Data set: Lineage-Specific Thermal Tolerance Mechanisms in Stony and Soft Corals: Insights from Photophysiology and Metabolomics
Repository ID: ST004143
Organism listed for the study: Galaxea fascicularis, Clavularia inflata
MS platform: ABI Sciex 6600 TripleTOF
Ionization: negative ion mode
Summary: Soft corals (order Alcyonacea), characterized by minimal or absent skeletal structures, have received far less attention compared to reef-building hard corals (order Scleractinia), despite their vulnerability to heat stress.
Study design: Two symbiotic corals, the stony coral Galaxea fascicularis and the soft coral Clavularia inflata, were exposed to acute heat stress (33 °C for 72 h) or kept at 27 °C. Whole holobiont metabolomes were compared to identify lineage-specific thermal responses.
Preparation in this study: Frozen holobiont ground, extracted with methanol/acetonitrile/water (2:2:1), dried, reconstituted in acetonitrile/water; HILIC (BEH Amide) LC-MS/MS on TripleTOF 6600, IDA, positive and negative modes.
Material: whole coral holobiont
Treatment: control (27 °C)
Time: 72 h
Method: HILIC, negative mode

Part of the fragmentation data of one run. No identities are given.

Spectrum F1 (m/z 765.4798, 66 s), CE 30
[763.467:1]  [765.481:100]

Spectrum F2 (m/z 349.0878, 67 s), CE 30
[41.998:1]  [57.036:3]  [57.976:3]  [61.989:100]  [65.999:8]  [83.053:2]  [89.030:2]  [90.036:6]  [95.025:4]  [107.085:2]  [123.080:9]  [135.079:10]  [144.032:2]  [155.072:28]  [169.046:3]  [169.055:5]  [191.140:9]  [238.040:3]  [248.982:15]  [248.996:16]

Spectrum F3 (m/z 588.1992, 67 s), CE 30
[112.035:3]  [148.005:3]  [153.028:3]  [156.065:35]  [184.056:6]  [198.035:4]  [199.057:2]  [199.069:3]  [210.050:3]  [222.078:9]  [226.068:1]  [249.089:4]  [250.071:2]  [281.103:6]  [347.263:1]  [353.095:1]  [367.101:6]  [367.122:3]  [399.115:4]  [399.140:100]  [550.312:9]

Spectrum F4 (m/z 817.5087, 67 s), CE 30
[61.988:1]  [785.582:1]  [814.909:1]  [817.512:100]

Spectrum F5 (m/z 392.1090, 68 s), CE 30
[65.998:6]  [106.031:3]  [110.023:9]  [112.038:20]  [124.006:2]  [132.079:2]  [134.025:4]  [136.002:3]  [142.050:17]  [149.035:100]  [150.019:6]  [154.018:2]  [170.047:2]  [176.067:4]  [177.028:30]  [182.045:21]  [189.032:2]  [196.064:3]  [204.029:2]  [223.072:37]  [256.234:4]  [377.250:7]

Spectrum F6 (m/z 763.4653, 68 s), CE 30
[763.467:100]

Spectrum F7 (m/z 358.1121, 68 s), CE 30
[107.062:4]  [125.060:14]  [142.088:4]  [151.034:2]  [169.050:100]  [304.056:1]

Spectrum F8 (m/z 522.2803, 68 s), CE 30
[78.959:2]  [139.076:1]  [143.033:2]  [152.996:3]  [155.066:1]  [156.067:1]  [161.045:1]  [175.005:1]  [180.031:1]  [188.117:1]  [197.098:1]  [226.010:1]  [271.197:1]  [315.189:2]  [333.201:5]  [375.225:4]  [393.239:18]  [393.266:1]  [407.247:1]  [522.281:100]

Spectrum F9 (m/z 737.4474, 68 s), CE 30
[156.064:3]  [522.284:2]  [737.448:100]

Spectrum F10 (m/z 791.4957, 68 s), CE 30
[737.465:1]  [791.494:100]

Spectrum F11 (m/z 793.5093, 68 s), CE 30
[791.503:1]  [793.511:100]

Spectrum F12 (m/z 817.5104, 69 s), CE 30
[785.550:1]  [793.502:8]  [817.510:100]

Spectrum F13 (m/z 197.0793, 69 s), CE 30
[59.016:74]  [78.921:33]  [79.056:74]  [80.996:17]  [97.026:18]  [107.048:100]  [139.995:33]  [151.038:45]  [180.022:49]

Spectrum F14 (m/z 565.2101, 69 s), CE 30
[57.977:5]  [78.961:10]  [112.048:4]  [126.055:100]  [152.997:13]  [251.104:30]  [268.264:6]  [296.059:7]  [332.161:12]  [376.152:5]  [404.259:23]  [422.270:38]  [422.299:5]  [450.301:35]

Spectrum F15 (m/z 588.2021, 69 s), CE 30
[124.041:2]  [126.053:3]  [148.005:9]  [149.010:1]  [156.062:30]  [184.064:5]  [199.059:1]  [210.039:3]  [222.080:10]  [226.080:3]  [258.093:3]  [274.091:4]  [281.119:7]  [346.096:2]  [353.097:3]  [356.142:3]  [399.139:100]  [399.178:2]  [476.297:9]  [565.331:8]

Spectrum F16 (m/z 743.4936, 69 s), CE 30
[377.248:2]  [537.302:2]  [743.495:100]

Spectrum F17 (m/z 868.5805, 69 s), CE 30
[89.025:5]  [117.020:57]  [743.482:30]  [743.522:20]  [750.543:100]  [794.564:72]  [868.583:59]

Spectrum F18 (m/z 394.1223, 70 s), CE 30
[61.988:12]  [79.958:24]  [112.040:10]  [121.000:11]  [123.039:11]  [124.007:18]  [136.038:16]  [149.033:24]  [150.023:12]  [151.043:100]  [152.003:21]  [154.045:21]  [177.027:18]  [178.034:39]  [180.033:13]  [186.074:13]  [196.056:10]  [217.063:29]  [227.050:11]  [232.057:11]  [264.101:16]  [291.084:13]

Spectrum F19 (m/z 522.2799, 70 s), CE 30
[78.961:4]  [95.086:1]  [135.117:1]  [137.057:1]  [143.033:3]  [152.994:5]  [156.064:1]  [169.076:1]  [179.067:1]  [253.194:1]  [271.204:1]  [315.188:1]  [333.206:9]  [375.227:3]  [393.238:25]  [407.257:2]  [522.281:100]

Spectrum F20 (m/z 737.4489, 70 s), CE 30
[156.065:2]  [393.225:1]  [536.277:2]  [536.301:1]  [737.451:100]

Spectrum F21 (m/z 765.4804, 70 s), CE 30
[765.478:100]

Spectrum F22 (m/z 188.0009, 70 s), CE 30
[43.019:2]  [79.956:75]  [109.015:38]  [124.038:3]  [144.985:16]  [172.978:100]  [188.005:96]

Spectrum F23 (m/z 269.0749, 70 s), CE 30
[45.001:2]  [66.001:20]  [67.005:13]  [78.919:34]  [79.958:100]  [80.919:8]  [80.966:65]  [97.034:3]  [109.013:10]  [113.023:10]  [113.044:13]  [157.075:100]  [237.038:14]

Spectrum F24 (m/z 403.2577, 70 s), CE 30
[69.036:1]  [78.958:6]  [89.023:2]  [95.049:1]  [124.040:2]  [134.983:1]  [138.056:16]  [141.016:3]  [143.027:1]  [150.015:1]  [153.033:4]  [175.123:1]  [214.067:2]  [214.081:1]  [251.050:1]  [403.259:100]

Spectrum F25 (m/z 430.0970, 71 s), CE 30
[45.992:6]  [61.989:100]  [87.011:2]  [89.025:32]  [112.040:7]  [117.016:15]  [117.024:3]  [124.032:3]  [124.042:3]  [170.047:3]  [196.056:19]  [197.064:19]  [241.055:18]  [258.021:19]  [267.192:19]  [268.199:51]  [312.196:16]  [315.034:16]  [371.088:9]

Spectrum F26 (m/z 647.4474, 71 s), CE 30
[59.014:100]  [117.016:26]  [562.326:75]

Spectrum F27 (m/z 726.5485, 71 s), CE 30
[119.034:2]  [156.067:2]  [157.068:2]  [532.169:14]  [534.187:1]  [536.295:9]  [537.291:17]  [537.312:12]  [546.478:10]  [564.515:8]  [607.184:1]  [608.184:12]  [610.190:15]  [676.530:5]  [726.547:100]

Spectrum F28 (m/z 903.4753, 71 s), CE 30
[265.143:8]  [299.042:17]  [373.089:7]  [507.214:6]  [507.236:11]  [537.258:15]  [547.214:94]  [700.509:17]  [726.520:17]  [726.553:10]  [727.529:10]  [763.430:21]  [763.470:64]  [785.449:100]

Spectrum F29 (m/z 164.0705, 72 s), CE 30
[42.000:22]  [65.018:18]  [79.958:30]  [80.964:100]  [137.009:39]  [149.064:68]

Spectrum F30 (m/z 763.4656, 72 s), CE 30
[763.467:100]

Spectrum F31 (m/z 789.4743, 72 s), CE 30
[61.989:1]  [671.467:1]  [761.013:1]  [763.465:40]  [786.972:3]  [789.475:100]

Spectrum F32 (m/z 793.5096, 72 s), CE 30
[793.513:100]

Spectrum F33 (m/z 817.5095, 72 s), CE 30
[793.512:7]  [814.915:1]  [817.512:100]

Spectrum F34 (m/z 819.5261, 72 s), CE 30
[785.557:1]  [816.888:1]  [817.501:1]  [817.536:1]  [819.526:100]

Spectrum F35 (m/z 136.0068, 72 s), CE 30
[61.990:6]  [79.959:100]  [80.967:20]  [93.033:15]  [109.939:32]  [109.948:12]

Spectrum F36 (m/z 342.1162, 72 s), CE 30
[42.002:31]  [61.987:28]  [126.052:27]  [199.046:100]

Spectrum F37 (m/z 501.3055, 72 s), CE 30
[57.032:1]  [78.959:3]  [96.971:1]  [112.040:1]  [117.016:2]  [152.999:5]  [208.032:3]  [251.018:2]  [258.072:2]  [312.190:1]  [332.079:2]  [401.264:1]  [419.257:14]  [474.294:100]  [501.309:2]

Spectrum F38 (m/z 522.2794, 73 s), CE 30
[78.959:3]  [122.977:1]  [143.033:1]  [152.994:3]  [156.067:1]  [169.084:1]  [239.235:1]  [333.201:1]  [333.218:1]  [375.230:8]  [393.241:20]  [407.252:2]  [462.260:1]  [520.626:1]  [522.283:100]

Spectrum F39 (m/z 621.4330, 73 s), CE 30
[59.014:67]  [156.064:32]  [177.061:15]  [486.229:19]  [577.251:100]

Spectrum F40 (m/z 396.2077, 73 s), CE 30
[59.014:1]  [61.990:12]  [98.022:7]  [109.041:2]  [136.007:12]  [153.026:9]  [163.020:10]  [180.034:13]  [218.045:13]  [396.205:100]

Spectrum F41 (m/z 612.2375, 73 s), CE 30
[124.036:3]  [148.011:6]  [156.066:100]  [476.314:57]

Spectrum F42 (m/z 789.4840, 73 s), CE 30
[61.987:1]  [156.054:1]  [789.476:100]

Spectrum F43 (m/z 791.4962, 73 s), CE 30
[791.498:100]

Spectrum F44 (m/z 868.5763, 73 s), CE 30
[89.024:8]  [117.018:24]  [475.291:2]  [750.541:100]  [750.572:19]  [791.487:75]  [791.518:4]  [791.535:7]  [794.581:11]  [794.606:7]  [868.565:54]

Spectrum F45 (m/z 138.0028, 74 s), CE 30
[45.996:68]  [50.006:11]  [52.020:44]  [65.998:100]  [81.956:98]  [82.961:14]  [92.024:15]  [108.021:80]  [108.028:16]  [111.930:33]  [111.941:24]

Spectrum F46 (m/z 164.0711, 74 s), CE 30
[41.007:7]  [52.018:4]  [57.038:9]  [79.957:36]  [80.964:100]  [81.969:21]  [136.010:13]  [137.014:83]

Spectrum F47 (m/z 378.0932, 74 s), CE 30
[78.959:100]  [112.038:7]  [134.986:8]  [149.036:25]  [168.027:11]  [223.079:9]

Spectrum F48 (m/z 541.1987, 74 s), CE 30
[45.036:2]  [89.025:15]  [116.925:3]  [117.018:23]  [124.038:1]  [156.067:100]  [163.015:7]

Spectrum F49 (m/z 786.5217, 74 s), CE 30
[566.356:29]  [726.537:25]  [726.562:25]  [750.521:67]  [750.551:100]

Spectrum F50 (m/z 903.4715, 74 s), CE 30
[163.015:2]  [299.042:10]  [492.137:3]  [503.317:11]  [507.210:11]  [507.234:16]  [537.270:3]  [537.285:4]  [547.221:100]  [577.252:15]  [577.293:5]  [700.510:3]  [763.451:38]  [763.496:5]  [785.445:70]  [786.456:7]  [792.572:4]  [903.468:6]

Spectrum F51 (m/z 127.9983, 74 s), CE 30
[65.998:100]

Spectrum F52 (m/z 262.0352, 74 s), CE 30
[61.990:6]  [70.030:13]  [79.953:21]  [136.006:27]  [161.001:29]  [234.047:59]  [235.045:100]  [235.052:24]

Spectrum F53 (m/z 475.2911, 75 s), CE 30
[78.958:3]  [152.997:2]  [208.039:2]  [239.235:1]  [375.218:2]  [393.241:38]  [448.281:100]

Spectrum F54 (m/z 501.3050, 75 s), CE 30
[78.959:2]  [152.993:3]  [208.036:2]  [263.065:2]  [393.245:3]  [401.236:4]  [419.250:33]  [448.285:5]  [474.301:100]  [474.345:2]  [501.304:4]

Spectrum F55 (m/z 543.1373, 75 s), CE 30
[45.035:4]  [124.038:3]  [136.007:30]  [163.015:48]  [169.048:37]  [198.043:15]  [247.176:21]  [250.130:13]  [271.123:9]  [305.046:14]  [307.198:35]  [319.095:34]  [328.063:49]  [346.089:100]  [346.105:15]  [419.247:22]  [474.296:26]  [516.301:12]  [516.320:12]

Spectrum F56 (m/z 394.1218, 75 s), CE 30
[41.998:16]  [66.000:11]  [100.039:23]  [108.011:17]  [110.028:14]  [112.040:15]  [124.009:17]  [149.033:24]  [150.041:17]  [151.039:46]  [151.049:56]  [151.994:11]  [154.050:31]  [179.030:14]  [186.069:12]  [188.019:22]  [217.052:27]  [227.051:31]  [264.092:26]  [303.070:16]  [377.241:100]  [377.275:13]

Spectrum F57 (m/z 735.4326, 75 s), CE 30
[421.272:18]  [476.314:46]  [476.342:3]  [735.441:100]

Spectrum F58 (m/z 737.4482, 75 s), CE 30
[735.101:1]  [737.454:100]

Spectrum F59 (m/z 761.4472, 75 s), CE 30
[734.514:1]  [737.457:2]  [761.452:100]

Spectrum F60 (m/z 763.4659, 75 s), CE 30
[763.468:100]

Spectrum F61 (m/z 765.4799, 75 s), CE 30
[763.470:1]  [765.482:100]

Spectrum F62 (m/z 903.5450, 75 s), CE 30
[299.049:2]  [507.224:2]  [547.213:4]  [763.439:2]  [763.471:1]  [764.492:1]  [765.489:100]  [785.443:6]  [903.552:41]

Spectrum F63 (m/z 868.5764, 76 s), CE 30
[45.035:1]  [89.024:6]  [117.018:39]  [475.289:5]  [522.286:9]  [570.485:7]  [750.496:7]  [750.550:100]  [750.595:5]  [750.649:5]  [794.543:4]  [794.588:9]  [868.585:42]
